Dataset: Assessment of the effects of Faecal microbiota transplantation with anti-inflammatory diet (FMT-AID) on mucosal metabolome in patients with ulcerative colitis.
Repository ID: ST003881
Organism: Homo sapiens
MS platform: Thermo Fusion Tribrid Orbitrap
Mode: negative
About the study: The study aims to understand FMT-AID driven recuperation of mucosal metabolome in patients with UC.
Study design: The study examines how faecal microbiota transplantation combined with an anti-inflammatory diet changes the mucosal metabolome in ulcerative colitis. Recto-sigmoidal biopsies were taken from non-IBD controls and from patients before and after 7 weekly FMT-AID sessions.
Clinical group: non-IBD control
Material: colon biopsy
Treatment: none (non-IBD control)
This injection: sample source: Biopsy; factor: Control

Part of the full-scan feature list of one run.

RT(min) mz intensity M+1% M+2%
1.15 612.8927 4.3e4 - -
1.15 443.8131 4.2e4 - -
1.15 446.8208 4.0e4 - -
1.15 166.9751 3.9e4 - -
1.15 231.8634 3.7e4 - -
1.15 298.9112 3.7e4 - -
1.15 217.8659 3.5e4 - -
1.15 462.1031 3.4e4 - -
1.15 423.0554 3.4e4 - -
1.15 565.0490 3.3e4 - -
1.15 384.8209 3.3e4 - -
1.15 646.9582 3.1e4 - -
1.15 475.0633 3.0e4 - -
1.15 541.7904 3.0e4 - -
1.15 366.9610 2.9e4 - -
1.18 297.0149 2.2e5 - -
1.18 209.8085 2.0e5 - -
1.18 156.8658 2.0e5 - -
1.18 132.9003 1.9e5 - -
1.18 448.0872 1.7e5 - -
1.18 549.0643 1.5e5 - -
1.18 207.8114 1.4e5 - -
1.18 151.8741 1.3e5 - -
1.18 137.8918 1.3e5 - -
1.18 517.9996 1.1e5 - -
1.18 364.9454 1.1e5 - -
1.18 522.0543 1.1e5 - -
1.18 116.0353 1.0e5 - -
1.18 208.9624 9.3e4 - -
1.18 587.0202 9.2e4 - -
1.18 321.8091 8.6e4 - -
1.18 316.7077 8.5e4 - -
1.18 211.8055 7.9e4 - -
1.18 496.0041 7.8e4 - -
1.18 294.9996 7.4e4 - -
1.18 552.0651 7.1e4 - -
1.18 314.9893 6.4e4 - -
1.18 252.9056 6.1e4 - -
1.18 582.0758 6.0e4 - -
1.18 159.9653 5.5e4 - -
1.18 329.0050 4.9e4 - -
1.18 224.8396 3.9e4 - -
1.18 676.9690 3.7e4 - -
1.18 659.0415 3.6e4 - -
1.18 290.9456 3.3e4 - -
1.18 138.8900 2.9e4 - -
1.18 260.7678 2.7e4 - -
1.21 197.8019 1.5e5 - -
1.21 371.0157 1.1e5 - -
1.21 148.0438 7.8e4 - -
1.21 308.9788 4.5e4 - -
1.21 533.0692 4.0e4 - -
1.21 483.8443 3.6e4 - -
1.21 378.9612 3.5e4 - -
1.21 283.8351 2.9e4 - -
1.21 190.9516 2.9e4 - -
1.21 616.9474 2.8e4 - -
1.24 358.9485 1.2e5 - -
1.27 213.8893 1.8e5 - -
1.27 215.8864 1.2e5 - -
1.27 161.0263 1.0e5 - -
1.27 664.0850 9.3e4 - -
1.27 697.9866 7.6e4 - -
1.27 133.0506 6.2e4 - -
1.27 114.0245 6.2e4 - -
1.27 498.1050 5.4e4 - -
1.27 146.9830 4.5e4 - -
1.27 194.9875 3.9e4 - -
1.27 319.0440 3.8e4 - -
1.27 491.0474 3.7e4 - -
1.27 296.9887 3.2e4 - -
1.30 115.0208 2.9e5 - -
1.30 426.0364 2.5e5 14 -
1.30 125.0011 2.3e5 - -
1.30 600.0089 2.0e5 - -
1.30 604.0638 1.8e5 - -
1.30 96.9712 1.6e5 - -
1.30 406.0026 1.4e5 - -
1.30 524.0135 1.4e5 - -
1.30 596.1183 1.2e5 - -
1.30 307.0755 1.2e5 - -
1.30 338.0671 1.2e5 - -
1.30 476.0756 1.1e5 - -
1.30 634.0743 9.8e4 - -
1.30 548.0971 9.1e4 - -
1.30 621.9909 9.0e4 - -
1.30 272.0894 8.9e4 - -
1.30 126.9982 7.3e4 - -
1.30 711.1395 7.0e4 - -
1.30 702.0411 6.7e4 - -
1.30 388.0594 5.9e4 - -
1.30 542.0108 4.5e4 - -
1.30 732.0522 4.3e4 - -
1.33 444.0338 2.0e5 - -
1.33 613.1618 1.6e5 - -
1.33 607.1344 6.6e4 - -
1.33 325.9918 5.6e4 - -
1.33 626.0458 5.5e4 - -
1.33 401.0152 5.2e4 - -
1.33 194.9012 5.1e4 - -
1.33 492.9429 3.8e4 - -
1.36 328.0591 1.9e5 - -
1.36 175.8398 1.3e5 - -
1.36 326.9847 9.6e4 - -
1.36 528.0681 5.0e4 - -
1.36 310.9851 4.8e4 - -
1.36 385.8674 4.3e4 - -
1.36 629.0309 3.6e4 - -
1.36 558.0789 3.2e4 - -
1.39 264.9984 2.5e5 - -
1.39 348.9715 1.6e5 - -
1.39 427.0515 1.2e5 - -
1.39 164.8392 9.9e4 - -
1.39 447.0319 8.1e4 - -
1.39 188.8662 7.7e4 - -
1.39 474.1060 7.3e4 - -
1.39 548.9807 5.6e4 - -
1.39 229.0190 5.4e4 - -
1.39 580.1298 4.0e4 - -
1.39 401.0262 3.4e4 - -
1.42 328.9378 2.3e5 9 -
1.42 397.0410 2.0e5 - -
1.42 173.8427 1.3e5 - -
1.42 341.0050 1.1e5 - -
1.42 199.8115 1.0e5 - -
1.42 530.0695 8.7e4 - -
1.42 481.0140 7.4e4 - -
1.42 318.7048 6.3e4 - -
1.42 170.8481 5.6e4 - -
1.42 264.9892 5.0e4 - -
1.42 177.8368 4.6e4 - -
1.42 224.8427 4.4e4 - -
1.42 178.8337 4.3e4 - -
1.42 388.8757 4.3e4 - -
1.42 168.0183 4.1e4 - -
1.42 576.0763 4.0e4 - -
1.42 260.7676 3.5e4 - -
1.42 197.7942 3.2e4 - -
1.42 511.0243 3.1e4 - -
1.42 206.8702 2.7e4 - -
1.42 271.0339 2.6e4 - -
1.42 421.8440 2.4e4 - -
1.42 171.0430 2.3e4 - -
1.45 156.9253 1.7e5 - -
1.45 500.0588 1.6e5 - -
1.45 197.8149 1.5e5 - -
1.45 195.8185 1.3e5 - -
1.45 316.9817 1.3e5 - -
1.45 266.9467 1.1e5 - -
1.45 198.9967 9.9e4 - -
1.45 335.0500 8.5e4 - -
1.45 167.0118 7.5e4 - -
1.45 224.9799 7.4e4 - -
1.45 197.0322 7.4e4 - -
1.45 389.8542 6.9e4 - -
1.45 518.9699 6.2e4 - -
1.45 113.0244 6.1e4 - -
1.45 314.7107 5.9e4 - -
1.45 199.0084 5.6e4 - -
1.45 383.0254 5.4e4 - -
1.45 249.0554 4.8e4 - -
1.45 202.9978 4.8e4 - -
1.45 254.1167 4.5e4 - -
1.45 318.9787 4.5e4 - -
1.45 199.7938 4.3e4 - -
1.45 337.0198 4.2e4 - -
1.45 229.0062 4.2e4 - -
1.45 462.1030 4.2e4 - -
1.45 286.9803 4.2e4 - -
1.45 346.9920 2.9e4 - -
1.45 190.8621 2.8e4 - -
1.45 209.0666 2.6e4 - -
1.45 344.0393 2.6e4 - -
1.45 274.8875 2.5e4 - -
1.45 418.8862 2.3e4 - -
1.48 286.9710 2.8e5 - -
1.48 197.8123 2.7e5 - -
1.48 369.0001 2.4e5 - -
1.48 310.9944 1.8e5 - -
1.48 417.0213 1.5e5 - -
1.48 199.0065 1.1e5 - -
1.48 288.9681 1.0e5 - -
1.48 451.0033 9.4e4 - -
1.48 287.8899 8.0e4 - -
1.48 429.0575 7.7e4 - -
1.48 391.8512 7.1e4 - -
1.48 299.9267 7.0e4 - -
1.48 243.0278 6.5e4 - -
1.48 316.9377 6.3e4 - -
1.48 222.8423 5.8e4 - -
1.48 353.8775 5.4e4 - -
1.48 118.9484 4.4e4 - -
1.48 296.9326 4.0e4 - -
1.48 599.0202 3.8e4 - -
1.48 376.9196 3.8e4 - -
1.48 317.9007 3.7e4 - -
1.48 268.9165 3.5e4 - -
1.48 400.9429 3.3e4 - -
1.48 399.9751 3.2e4 - -
1.48 289.8871 3.2e4 - -
1.48 382.0321 3.0e4 - -
1.48 377.8544 2.2e4 - -
1.51 280.9837 2.7e5 - -
1.51 420.9927 1.7e5 - -
1.51 399.0469 1.7e5 - -
1.51 325.8637 1.4e5 - -
1.51 211.0013 1.3e5 - -
1.51 550.1192 1.1e5 - -
1.51 166.8347 9.3e4 - -
1.51 180.8998 8.7e4 - -
1.51 302.9657 8.6e4 - -
1.51 324.8745 6.9e4 - -
1.51 374.0500 6.9e4 - -
1.51 233.0081 6.4e4 - -
1.51 180.9909 5.5e4 - -
1.51 266.9892 5.5e4 - -
1.51 192.9911 4.1e4 - -
1.51 338.9197 3.7e4 - -
1.51 136.9175 3.3e4 - -
1.51 195.7992 3.1e4 - -
1.51 326.8711 2.7e4 - -
1.51 293.9243 2.2e4 - -
1.54 136.0281 2.5e5 - -
1.54 323.8667 2.2e5 - -
1.54 234.9566 1.7e5 - -
1.54 116.9513 1.4e5 - -
1.54 361.8406 1.3e5 - -
1.54 359.8435 1.2e5 - -
1.54 92.0253 9.5e4 - -
1.54 217.0135 6.9e4 - -
1.54 332.9763 5.0e4 - -
1.54 314.9191 4.9e4 - -
1.54 200.9331 4.9e4 - -
1.54 135.0353 4.4e4 - -
1.54 181.0368 4.4e4 - -
1.54 363.8375 4.1e4 - -
1.54 226.9497 4.1e4 - -
1.54 172.0048 4.1e4 - -
1.54 328.8715 3.8e4 - -
1.54 272.9343 3.7e4 - -
1.54 151.0261 3.1e4 - -
1.54 114.0196 2.7e4 - -
1.56 195.8159 2.7e5 - -
1.56 386.0868 1.9e5 13 35
1.56 135.0337 1.4e5 - -
1.56 135.0341 1.2e5 - -
1.56 170.9969 1.2e5 - -
1.56 546.0656 1.1e5 - -
1.56 138.9332 9.4e4 - -
1.56 462.0932 9.4e4 - -
1.56 168.9438 6.9e4 - -
1.56 159.0299 4.6e4 - -
1.56 358.0085 4.2e4 - -
1.56 295.8733 4.2e4 - -
1.56 146.9618 3.9e4 - -
1.56 135.0360 3.9e4 - -
1.56 201.8067 3.7e4 - -
1.56 326.8752 3.6e4 - -
1.56 316.9160 3.5e4 - -
1.56 140.9303 3.5e4 - -
1.56 428.0386 3.2e4 - -
1.56 252.9460 3.1e4 - -
1.56 198.6352 2.8e4 - -
1.56 318.9971 2.7e4 - -
1.56 271.8274 2.6e4 - -
1.56 273.8242 2.6e4 - -
1.56 312.9492 2.5e4 - -
1.56 152.0022 2.4e4 - -
1.59 199.7989 1.7e5 - -
1.59 288.9228 1.3e5 - -
1.59 286.9256 1.1e5 - -
1.59 166.8365 9.9e4 - -
1.59 144.8696 6.2e4 - -
1.59 146.8667 5.7e4 - -
1.59 250.9486 5.5e4 - -
1.59 161.8422 5.4e4 - -
1.59 297.8703 4.3e4 - -
1.59 197.8226 4.2e4 - -
1.59 290.9199 4.0e4 - -
1.59 195.8262 3.7e4 - -
1.59 159.8450 3.6e4 - -
1.59 108.9019 3.6e4 - -
1.59 408.0687 3.5e4 - -
1.59 262.7647 3.0e4 - -
1.59 608.1514 3.0e4 - -
1.59 124.9913 2.6e4 - -
1.59 195.8332 2.4e4 - -
1.59 110.8989 2.1e4 - -
1.59 195.0011 2.1e4 - -
1.62 195.8064 2.9e5 - -
1.62 195.8074 2.8e5 - -
1.62 166.8351 1.5e5 - -
1.62 197.8165 1.1e5 - -
1.62 195.8202 9.4e4 - -
1.62 156.8955 8.5e4 - -
1.62 96.9221 6.2e4 - -
1.62 213.0170 3.6e4 - -
1.62 342.0599 2.7e4 - -
1.62 254.9812 2.6e4 - -
1.62 300.0400 2.5e4 - -
1.65 152.9958 2.0e5 - -
1.65 158.8467 9.2e4 - -
1.65 488.1297 6.5e4 - -
1.65 168.8320 6.3e4 - -
1.65 78.9187 5.4e4 - -
1.65 386.0973 5.4e4 - -
1.65 211.8742 4.4e4 - -
1.65 138.9208 4.4e4 - -
1.65 150.8879 3.6e4 - -
1.65 168.0431 3.5e4 - -
1.65 388.0462 3.4e4 - -
1.65 126.9049 3.0e4 - -
1.65 218.0354 2.8e4 - -
1.65 140.9179 2.6e4 - -
1.65 208.8670 2.5e4 - -
1.65 180.8594 2.4e4 - -
1.65 128.8921 2.4e4 - -
1.65 211.0490 2.0e4 - -
1.68 154.8985 1.6e5 - -
1.68 199.8088 1.4e5 - -
1.68 310.1026 1.3e5 - -
1.68 245.7526 4.7e4 - -
1.68 201.7960 3.5e4 - -
1.68 406.0123 3.5e4 - -
1.68 214.8842 3.3e4 - -
1.68 254.8537 2.1e4 - -
1.71 241.7581 2.5e5 - -
1.71 239.7606 1.3e5 - -
1.71 152.8836 4.2e4 - -
1.71 197.8197 3.3e4 - -
1.71 195.8247 3.0e4 - -
1.71 233.9966 2.1e4 - -
1.71 156.0303 1.8e4 - -
1.71 177.8599 1.7e4 - -
1.74 411.6536 2.9e5 - -
1.74 185.0220 2.3e5 - -
1.74 415.6477 1.9e5 - -
1.74 441.6819 1.7e5 - -
1.74 439.6850 1.6e5 - -
1.74 443.6789 1.0e5 - -
1.74 297.7337 1.0e5 - -
1.74 409.6566 9.9e4 - -
1.74 256.9966 9.1e4 - -
1.74 417.6448 7.6e4 - -
1.74 295.7367 6.7e4 - -
1.74 437.6880 6.7e4 - -
1.74 231.9995 6.6e4 - -
1.74 221.9029 5.8e4 - -
1.74 216.8540 5.1e4 - -
1.74 212.8868 5.0e4 - -
1.74 299.7307 4.5e4 - -
1.74 273.9666 4.4e4 - -
1.74 445.6760 4.3e4 - -
1.74 290.0887 2.5e4 - -
1.74 508.8954 1.8e4 - -
1.74 473.9292 1.6e4 - -
1.74 130.8781 1.4e4 - -
1.77 404.0151 1.1e5 - -
1.77 174.8872 1.1e5 - -
1.77 241.7934 6.4e4 - -
1.77 164.0120 4.8e4 - -
1.77 445.9820 4.5e4 - -
1.77 315.8851 3.7e4 - -
1.77 347.0534 2.7e4 - -
1.77 154.9188 2.3e4 - -
1.77 389.0690 2.1e4 - -
1.77 416.6090 2.1e4 - -
1.77 506.8981 1.9e4 - -
1.77 91.0052 1.6e4 - -
1.80 347.0597 1.6e5 - -
1.80 105.0192 5.4e4 - -
1.80 80.9167 5.2e4 - -
1.80 243.7907 4.4e4 - -
1.80 208.0397 4.0e4 - -
1.80 298.9633 3.9e4 - -
1.80 258.9939 3.5e4 - -
1.80 176.8843 3.4e4 - -
1.80 361.8771 3.0e4 - -
1.80 116.9307 3.0e4 - -
1.80 128.8814 2.7e4 - -
1.80 89.0258 2.7e4 - -
1.80 323.9031 2.6e4 - -
1.80 172.8711 2.5e4 - -
1.80 317.8821 2.3e4 - -
1.80 431.0340 2.1e4 - -
1.80 208.8248 2.0e4 - -
1.80 325.9003 1.6e4 - -
1.83 125.8731 2.2e5 - -
1.83 161.8498 2.0e5 - -
1.83 114.9340 1.9e5 - -
1.83 179.8419 1.8e5 - -
1.83 177.8447 1.8e5 - -
1.83 163.8468 1.8e5 - -
1.83 203.8442 1.5e5 - -
1.83 127.8702 1.3e5 - -
1.83 159.8600 7.8e4 - -
1.83 211.8309 7.5e4 - -
1.83 219.8564 6.8e4 - -
1.83 277.7703 6.5e4 - -
1.83 613.1412 6.4e4 - -
